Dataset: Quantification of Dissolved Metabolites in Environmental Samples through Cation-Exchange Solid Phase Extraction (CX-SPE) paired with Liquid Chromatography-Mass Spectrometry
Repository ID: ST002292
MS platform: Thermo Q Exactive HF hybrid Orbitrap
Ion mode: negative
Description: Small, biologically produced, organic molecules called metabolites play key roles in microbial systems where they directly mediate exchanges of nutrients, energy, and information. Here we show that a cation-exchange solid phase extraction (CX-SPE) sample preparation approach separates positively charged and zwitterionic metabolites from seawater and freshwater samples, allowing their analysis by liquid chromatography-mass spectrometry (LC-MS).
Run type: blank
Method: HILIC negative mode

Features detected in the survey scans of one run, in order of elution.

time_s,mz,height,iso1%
244,218.105,4.6e4,-
244,193.073,4.2e4,-
245,150.067,3.1e5,-
245,111.055,2.6e5,-
245,95.024,2.5e5,-
245,99.019,2.3e5,-
245,93.008,2.2e5,-
245,123.067,2.1e5,-
245,175.062,2.1e5,-
245,69.008,2.0e5,-
245,67.029,1.9e5,-
245,108.056,1.9e5,-
245,65.997,1.9e5,-
245,162.078,1.9e5,-
245,108.019,1.8e5,-
245,189.078,1.8e5,-
245,76.987,1.7e5,-
245,134.071,1.6e5,-
245,149.046,1.5e5,-
245,104.024,1.5e5,-
245,160.062,1.4e5,-
245,94.040,1.0e5,-
245,79.029,1.0e5,-
245,125.035,9.6e4,-
245,84.019,9.4e4,-
245,107.037,9.2e4,-
245,151.062,8.2e4,-
245,152.046,6.9e4,-
245,94.004,5.5e4,-
245,137.046,5.2e4,-
245,99.044,5.2e4,-
245,229.084,5.1e4,-
245,227.169,5.1e4,-
245,187.073,4.9e4,-
245,165.041,4.8e4,-
245,191.057,4.6e4,-
245,326.115,4.6e4,-
245,170.046,4.3e4,-
245,205.073,4.0e4,-
245,154.061,3.9e4,-
245,96.044,3.8e4,-
247,155.018,4.3e4,-
247,420.171,4.0e4,-
248,196.065,1.2e5,-
249,170.082,4.6e4,-
251,122.035,2.7e5,-
251,162.078,1.8e5,-
251,243.008,9.1e4,-
251,93.045,5.9e4,-
251,281.249,5.6e4,-
251,256.029,4.9e4,-
251,137.046,4.3e4,-
251,93.017,3.8e4,-
252,242.013,1.0e5,-
252,205.050,3.9e4,-
252,346.873,3.7e4,-
253,192.030,6.4e4,-
253,61.027,5.3e4,-
253,313.932,4.2e4,-
254,147.019,5.8e4,-
254,227.164,5.5e4,-
255,386.183,4.3e4,-
256,61.002,2.3e5,-
256,167.053,1.2e5,-
256,89.023,8.7e4,-
256,285.271,4.6e4,-
256,255.100,4.8e4,-
256,269.104,4.5e4,-
256,239.093,3.8e4,-
257,235.122,1.5e5,-
257,61.116,1.4e5,-
257,168.030,4.7e4,-
257,108.995,4.7e4,-
257,164.002,4.4e4,-
257,228.205,3.8e4,-
260,185.154,3.8e4,-
261,61.027,6.1e4,-
262,139.998,9.8e4,-
264,137.035,2.0e5,-
264,79.956,1.7e5,-
264,61.017,1.0e5,-
264,212.019,6.9e4,-
265,177.078,2.4e5,-
265,123.067,2.3e5,-
265,225.089,1.2e5,-
265,94.040,9.0e4,-
265,229.084,4.6e4,-
265,151.051,4.1e4,-
266,122.035,2.5e5,-
266,198.078,1.7e5,-
266,149.046,1.6e5,-
266,160.062,9.1e4,-
266,161.046,8.6e4,-
266,227.162,6.5e4,-
266,149.083,5.7e4,-
266,94.962,4.6e4,-
267,230.105,6.7e4,-
267,242.105,4.6e4,-
267,240.089,3.8e4,-
267,149.054,3.7e4,-
267,94.997,3.7e4,-
269,61.116,1.3e5,-
269,174.954,8.5e4,-
269,125.899,5.1e4,-
269,94.997,4.2e4,-
270,285.271,3.8e4,-
270,131.061,3.7e4,-
271,65.997,1.7e5,-
271,74.024,1.1e5,-
271,212.130,6.9e4,-
271,199.062,4.5e4,-
271,125.071,3.7e4,-
272,134.035,3.3e5,-
272,186.078,3.2e5,-
272,90.009,2.8e5,-
272,122.035,2.8e5,-
272,66.009,2.7e5,-
272,93.008,2.4e5,-
272,107.024,2.3e5,-
272,135.067,2.1e5,-
272,108.056,2.0e5,-
272,116.024,1.9e5,-
272,162.078,1.8e5,-
272,121.040,1.7e5,-
272,108.019,1.5e5,-
272,149.046,1.4e5,-
272,190.073,1.3e5,-
272,201.078,1.2e5,-
272,69.008,1.0e5,-
272,76.987,8.9e4,-
272,120.019,7.8e4,-
272,133.059,7.5e4,-
272,201.089,6.6e4,-
272,176.057,4.9e4,-
272,176.094,4.9e4,-
272,123.019,4.5e4,-
272,109.028,4.2e4,-
272,132.020,3.7e4,-
272,122.024,4.2e4,-
272,104.993,3.7e4,-
273,100.003,3.8e4,-
274,124.051,3.0e5,-
274,135.004,7.5e4,-
274,61.017,6.4e4,-
274,155.946,6.0e4,-
274,151.092,5.0e4,-
274,137.046,4.9e4,-
274,61.004,4.9e4,-
274,366.036,3.8e4,-
276,193.073,5.3e4,-
276,471.943,3.9e4,-
276,95.984,3.9e4,-
276,116.958,3.7e4,-
277,169.052,7.0e4,-
277,152.035,3.7e4,-
278,122.035,3.0e5,-
278,144.056,2.2e5,-
278,174.078,1.5e5,-
278,133.040,1.3e5,-
278,146.035,1.0e5,-
278,117.018,5.8e4,-
278,78.973,5.3e4,-
278,139.050,4.2e4,-
279,170.101,4.0e4,-
279,135.970,3.7e4,-
281,167.053,1.2e5,-
282,227.997,2.3e5,-
282,378.146,6.7e4,-
282,288.910,5.2e4,-
282,142.050,4.4e4,-
282,110.939,3.7e4,-
283,61.027,6.5e4,-
283,265.896,5.7e4,-
284,122.035,1.8e5,-
284,161.082,1.1e5,-
284,71.013,8.3e4,-
284,188.094,6.4e4,-
284,260.130,4.8e4,-
284,227.105,4.8e4,-
284,133.059,4.1e4,-
285,237.090,7.1e4,-
285,225.077,4.3e4,-
286,190.503,4.5e4,-
287,156.988,8.3e4,-
287,194.940,6.1e4,-
288,61.116,1.5e5,-
288,379.138,4.0e4,-
288,230.105,3.7e4,-
288,191.094,7.3e4,-
288,148.062,5.5e4,-
290,313.932,1.2e5,-
290,61.027,4.9e4,-
290,250.145,4.3e4,-
291,228.089,5.8e4,-
291,108.039,4.3e4,-
291,139.937,4.2e4,-
291,237.951,3.8e4,-
292,61.001,2.9e5,-
292,142.040,5.6e4,-
293,126.904,1.9e5,-
